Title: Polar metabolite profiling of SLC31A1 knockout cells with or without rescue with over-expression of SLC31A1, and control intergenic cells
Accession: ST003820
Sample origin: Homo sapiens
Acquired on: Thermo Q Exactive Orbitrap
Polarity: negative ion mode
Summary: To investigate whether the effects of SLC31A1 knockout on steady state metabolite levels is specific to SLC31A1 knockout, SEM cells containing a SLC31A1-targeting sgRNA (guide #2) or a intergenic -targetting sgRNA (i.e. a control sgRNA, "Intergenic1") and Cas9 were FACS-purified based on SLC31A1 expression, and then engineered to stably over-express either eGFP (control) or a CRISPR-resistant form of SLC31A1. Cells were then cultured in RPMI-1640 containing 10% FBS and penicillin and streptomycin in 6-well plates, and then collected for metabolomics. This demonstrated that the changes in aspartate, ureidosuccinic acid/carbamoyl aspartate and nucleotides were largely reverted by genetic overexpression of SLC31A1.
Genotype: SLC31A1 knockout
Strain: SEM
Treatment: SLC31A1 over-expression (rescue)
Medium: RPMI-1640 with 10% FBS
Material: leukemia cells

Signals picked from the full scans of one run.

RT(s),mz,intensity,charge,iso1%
521,322.002,5.0e5,-,-
521,302.045,4.9e5,-,-
521,229.959,4.5e5,-,-
521,303.036,4.5e5,-,-
521,271.094,4.4e5,-,-
521,322.014,4.4e5,-,-
521,420.956,4.4e5,-,-
521,296.025,4.4e5,-,-
521,318.064,4.2e5,-,-
521,440.965,4.1e5,-,-
521,325.882,3.9e5,-,-
521,310.009,3.8e5,-,-
521,439.016,3.8e5,-,-
521,306.065,3.7e5,-,-
521,271.011,3.4e5,-,-
521,98.743,3.4e5,-,-
521,345.996,3.3e5,-,-
521,331.150,3.2e5,-,-
521,140.035,3.2e5,-,-
523,351.074,3.3e6,1,10
523,321.047,1.3e6,-,-
523,388.983,4.3e5,-,-
523,189.021,3.4e6,-,-
523,290.088,2.7e6,1,23
523,193.035,2.6e6,-,-
523,217.083,2.4e6,-,-
523,253.056,1.8e6,-,-
523,130.015,1.7e6,-,-
523,283.030,1.7e6,-,-
523,283.959,1.5e6,-,-
523,156.030,1.5e6,-,-
523,326.065,1.5e6,1,13
523,185.987,1.4e6,-,-
523,260.993,1.4e6,-,-
523,285.956,1.4e6,-,-
523,394.938,1.4e6,-,-
523,394.992,1.3e6,-,-
523,791.941,1.2e6,1,70
523,217.048,1.2e6,-,-
523,625.950,1.1e6,1,27
523,403.093,1.1e6,-,-
523,235.046,1.0e6,-,-
523,187.036,1.0e6,-,-
523,235.057,1.0e6,-,-
523,188.025,9.4e5,-,-
523,561.970,9.3e5,1,33
523,216.051,9.3e5,-,-
523,416.947,9.0e5,-,-
523,365.994,8.5e5,-,-
523,171.041,8.4e5,-,-
523,261.073,8.3e5,-,-
523,198.017,8.1e5,-,-
523,219.051,8.0e5,-,-
523,132.030,7.8e5,-,-
523,240.008,7.6e5,-,-
523,322.880,7.6e5,-,-
523,330.016,7.5e5,-,-
523,247.994,7.4e5,-,-
523,226.013,7.1e5,-,-
523,232.046,7.1e5,-,-
523,173.057,7.0e5,-,-
523,283.011,6.8e5,-,-
523,395.000,6.8e5,-,-
523,126.020,6.7e5,-,-
523,422.954,6.7e5,-,-
523,311.006,6.6e5,-,-
523,427.941,6.4e5,-,-
523,216.088,5.7e5,-,-
523,278.024,5.5e5,-,-
523,398.968,5.4e5,-,-
523,157.062,5.2e5,-,-
523,120.977,4.8e5,-,-
523,466.961,4.7e5,-,-
523,140.047,4.7e5,-,-
523,285.009,4.3e5,-,-
523,426.955,4.2e5,-,-
523,266.804,4.0e5,-,-
523,245.015,3.8e5,-,-
523,370.991,3.2e5,-,-
524,311.912,7.9e5,-,-
525,128.892,2.8e6,-,-
525,130.889,2.7e6,-,-
525,194.906,2.5e6,-,-
525,330.919,2.1e6,1,26
525,132.886,1.1e6,-,-
525,276.932,1.1e6,-,-
525,100.040,1.1e6,-,-
525,189.052,9.8e5,-,-
525,254.939,8.2e5,-,-
525,219.062,6.3e5,-,-
525,329.923,6.0e5,-,-
525,293.013,6.0e5,-,-
525,196.029,6.0e5,-,-
525,371.987,5.9e5,-,-
525,194.059,5.7e5,-,-
525,282.033,5.5e5,-,-
525,275.089,5.1e5,-,-
525,184.025,4.5e5,-,-
525,358.972,4.3e5,-,-
525,169.098,4.0e5,-,-
525,359.067,4.0e5,-,-
525,287.953,3.7e5,-,-
525,315.965,3.5e5,-,-
525,275.935,3.4e5,-,-
525,276.017,3.4e5,-,-
525,229.083,3.3e5,-,-
526,336.899,1.4e6,1,17
526,312.909,3.2e6,1,28
526,294.010,2.7e6,-,-
526,319.007,2.2e6,1,19
526,197.958,1.7e6,-,-
526,258.921,1.5e6,-,-
526,154.947,1.2e6,-,-
526,234.931,1.2e6,-,-
526,318.010,6.6e5,-,-
526,246.057,6.4e5,-,-
526,173.957,4.1e5,-,-
526,333.019,4.0e5,-,-
526,226.039,3.8e5,-,-
526,249.062,3.8e5,-,-
526,238.985,3.2e5,-,-
527,252.942,2.5e6,-,-
528,361.008,1.1e6,-,-
528,233.924,1.1e6,-,-
528,286.003,1.0e6,-,-
528,251.945,6.5e5,-,-
528,289.909,6.3e5,-,-
528,118.015,6.0e5,-,-
528,200.951,5.1e5,-,-
528,245.030,4.7e5,-,-
528,428.965,4.6e5,-,-
528,180.860,4.5e5,-,-
528,152.996,4.4e5,-,-
528,335.902,4.0e5,-,-
528,272.883,4.0e5,-,-
528,394.931,3.9e5,-,-
529,364.889,1.2e6,1,20
529,270.898,8.4e5,-,-
529,268.902,2.4e6,-,-
529,204.051,1.5e6,-,-
529,235.094,1.4e6,-,-
529,134.046,1.2e6,-,-
529,206.067,1.1e6,-,-
529,72.943,8.5e5,-,-
529,199.954,7.9e5,-,-
529,304.068,7.9e5,-,-
529,346.879,7.2e5,-,-
529,174.041,6.8e5,-,-
529,234.922,6.8e5,-,-
529,321.004,6.7e5,-,-
529,292.892,6.1e5,-,-
529,348.877,5.6e5,-,-
529,244.987,5.5e5,-,-
529,352.876,5.3e5,-,-
529,99.020,5.3e5,-,-
529,257.925,4.6e5,-,-
529,243.062,4.6e5,-,-
529,370.869,4.6e5,-,-
529,353.876,4.5e5,-,-
529,371.975,4.4e5,-,-
529,315.905,3.2e5,-,-
531,310.971,4.3e5,-,-
531,288.909,4.1e6,-,-
531,172.958,3.6e6,-,-
531,143.010,1.9e6,-,-
531,251.004,1.9e6,-,-
531,162.041,1.2e6,-,-
531,211.931,1.2e6,-,-
531,372.971,1.1e6,1,23
531,189.077,9.9e5,-,-
531,168.832,9.4e5,-,-
531,183.013,8.6e5,-,-
531,212.929,7.8e5,-,-
531,96.922,6.8e5,-,-
531,144.030,6.1e5,-,-
531,236.928,5.6e5,-,-
531,114.020,5.5e5,-,-
531,329.029,5.1e5,-,-
531,175.036,4.5e5,-,-
531,233.935,4.3e5,-,-
531,390.049,4.2e5,-,-
531,274.057,4.1e5,-,-
531,335.017,4.1e5,-,-
531,350.031,4.1e5,-,-
531,159.030,3.9e5,-,-
531,199.991,3.7e5,-,-
531,231.972,3.6e5,-,-
531,259.921,3.6e5,-,-
532,287.912,1.4e6,-,-
532,354.877,6.8e5,-,-
533,166.028,3.9e6,-,-
533,209.934,3.0e6,-,-
533,279.053,2.9e6,-,-
533,234.062,2.8e6,1,10
533,391.033,2.8e6,1,16
533,439.149,2.2e6,1,14
533,379.069,2.1e6,1,6
533,166.835,2.0e6,-,-
533,130.062,2.0e6,-,-
533,146.046,1.7e6,-,-
533,294.994,1.5e6,-,-
533,318.064,1.3e6,1,26
533,276.987,1.3e6,-,-
533,176.056,1.2e6,-,-
533,362.042,1.2e6,-,-
533,310.902,1.2e6,1,30
533,237.062,1.2e6,-,-
533,304.061,1.2e6,-,-
533,378.971,1.1e6,-,-
533,236.078,1.1e6,-,-
533,262.074,1.1e6,-,-
533,263.041,1.1e6,-,-
533,162.070,9.7e5,-,-
533,203.067,9.6e5,-,-
533,264.073,8.1e5,-,-
533,193.008,7.8e5,-,-
533,245.044,7.7e5,-,-
533,390.037,7.5e5,-,-
533,187.072,7.3e5,-,-
533,202.029,7.2e5,-,-
533,111.009,7.1e5,-,-
533,331.045,7.1e5,-,-
533,103.999,7.0e5,-,-
533,127.004,6.8e5,-,-
533,278.057,6.0e5,-,-
533,378.073,5.8e5,-,-
533,70.946,5.7e5,-,-
533,428.933,5.5e5,-,-
533,351.877,5.5e5,-,-
533,293.997,5.4e5,-,-
533,304.036,5.0e5,-,-
533,664.118,5.0e5,-,-
533,290.906,4.8e5,-,-
533,398.957,4.7e5,-,-
533,245.971,4.7e5,-,-
533,228.063,4.5e5,-,-
533,366.987,4.5e5,-,-
533,350.875,4.4e5,-,-
533,339.057,4.3e5,-,-
533,258.062,4.3e5,-,-
533,104.035,4.2e5,-,-
533,291.084,4.0e5,-,-
533,241.029,3.7e5,-,-
533,364.119,3.6e5,-,-
533,207.051,3.5e5,-,-
533,334.031,3.4e5,-,-
533,275.021,3.3e5,-,-
533,249.109,3.2e5,-,-
533,409.987,3.2e5,-,-
533,308.990,3.2e5,-,-
534,313.062,1.1e6,-,-
534,275.093,8.8e5,-,-
534,360.972,8.1e5,-,-
534,549.176,4.5e5,-,-
534,220.046,1.8e6,-,-
534,168.024,1.6e6,-,-
534,237.125,1.2e6,-,-
534,183.007,1.2e6,-,-
534,218.067,1.1e6,-,-
534,201.017,9.9e5,-,-
534,155.866,9.8e5,-,-
534,172.025,8.9e5,-,-
534,282.994,8.3e5,-,-
534,187.061,8.2e5,-,-
534,342.961,8.2e5,-,-
534,559.972,8.1e5,-,-
534,383.048,7.5e5,-,-
534,305.052,7.4e5,-,-
534,254.078,7.3e5,-,-
534,201.041,6.8e5,-,-
534,122.025,6.7e5,-,-
534,390.982,6.5e5,-,-
534,203.093,6.4e5,-,-
534,363.997,6.0e5,-,-
534,116.035,5.9e5,-,-
534,288.121,5.4e5,-,-
534,587.996,5.1e5,-,-
534,256.005,5.0e5,-,-
534,220.993,4.7e5,-,-
534,291.072,4.6e5,-,-
534,275.054,4.5e5,-,-
534,247.046,4.4e5,-,-
534,90.028,4.4e5,-,-
534,283.023,4.4e5,-,-
534,230.067,4.1e5,-,-
534,250.007,4.1e5,-,-
534,433.104,3.9e5,-,-
534,523.100,3.4e5,-,-
534,378.049,3.4e5,-,-
534,350.053,3.3e5,-,-
535,379.033,3.3e6,1,21
535,346.992,2.8e6,-,-
535,293.176,2.3e6,1,16
535,333.028,1.9e6,-,-
535,299.025,1.4e6,-,-
535,586.993,8.2e5,-,-
535,329.153,7.2e5,-,-
535,349.059,5.7e5,-,-
535,394.987,5.7e5,-,-
535,373.082,3.2e5,-,-
536,268.018,4.3e6,-,-
536,99.926,3.2e6,-,-
536,115.004,3.2e6,-,-
536,147.030,3.1e6,-,-
536,264.983,2.4e6,-,-
536,292.085,2.0e6,-,-
536,361.023,2.0e6,-,-
536,169.025,1.3e6,-,-
536,222.062,1.0e6,-,-
536,378.037,9.6e5,-,-
536,159.066,9.4e5,-,-
536,223.046,8.5e5,-,-
536,270.014,8.5e5,-,-
536,184.986,8.5e5,-,-
536,279.016,7.7e5,-,-
536,246.062,6.7e5,-,-
536,366.037,6.6e5,-,-
536,345.995,5.9e5,-,-
536,214.997,5.6e5,-,-
536,352.068,5.4e5,-,-
536,306.064,5.4e5,-,-
536,127.999,5.1e5,-,-
536,216.993,5.0e5,-,-
536,297.095,4.8e5,-,-
536,332.031,4.6e5,-,-
536,407.990,4.2e5,-,-
536,360.026,3.6e5,-,-
536,396.024,3.4e5,-,-
537,336.073,6.1e5,-,-
537,331.012,5.1e5,-,-
537,303.017,4.8e5,-,-
537,368.036,4.0e5,-,-
537,139.022,3.9e6,-,-
537,199.036,3.8e6,-,-
537,349.022,2.5e6,-,-
537,448.020,2.3e6,1,15
537,367.069,2.1e6,1,10
537,264.041,2.0e6,-,-
537,306.052,2.0e6,-,-
537,162.839,1.9e6,-,-
537,443.048,1.8e6,1,25
537,160.842,1.8e6,-,-
537,190.040,1.8e6,-,-
537,136.863,1.6e6,-,-
537,84.009,1.5e6,-,-
537,167.005,1.2e6,-,-
537,291.053,1.2e6,-,-
537,395.064,1.2e6,-,-
537,350.041,1.1e6,-,-
537,325.059,1.1e6,-,-
537,371.046,1.1e6,-,-
537,196.025,9.2e5,-,-
537,348.026,9.1e5,-,-
537,291.017,8.9e5,-,-
537,291.036,8.7e5,-,-
537,263.058,8.1e5,-,-
537,357.068,7.9e5,-,-
537,171.030,7.8e5,-,-
537,651.965,7.3e5,-,-
537,366.073,7.0e5,-,-
537,142.999,6.9e5,-,-
537,442.052,6.9e5,-,-
537,295.962,6.8e5,-,-
537,263.022,6.4e5,-,-
537,347.992,6.4e5,-,-
537,263.077,6.4e5,-,-
537,321.028,6.4e5,-,-
537,322.047,6.3e5,-,-
537,161.036,6.2e5,-,-
537,457.028,6.0e5,-,-
537,286.050,6.0e5,-,-
537,127.051,5.9e5,-,-
537,221.047,5.3e5,-,-
537,295.073,5.2e5,-,-
537,333.970,4.6e5,-,-
537,148.994,4.5e5,-,-
537,405.096,4.4e5,-,-
537,411.012,4.3e5,-,-
537,393.080,4.2e5,-,-
537,382.068,4.0e5,-,-
537,328.897,3.9e5,-,-
537,399.024,3.8e5,-,-
537,383.101,3.8e5,-,-
537,588.175,3.6e5,-,-
537,261.006,3.5e5,-,-
537,487.979,3.3e5,-,-
537,245.015,3.2e5,-,-
537,560.974,3.2e5,-,-
537,245.959,3.2e5,-,-
538,308.067,4.2e6,-,-
538,351.038,3.9e6,-,-
538,323.043,2.2e6,-,-
538,383.064,1.3e6,-,-
538,327.057,1.1e6,-,-
538,436.020,6.6e5,-,-
538,295.048,3.8e5,-,-
539,367.033,2.5e6,-,-
539,331.089,1.4e6,-,-
539,274.038,1.3e6,-,-
539,138.890,1.2e6,-,-
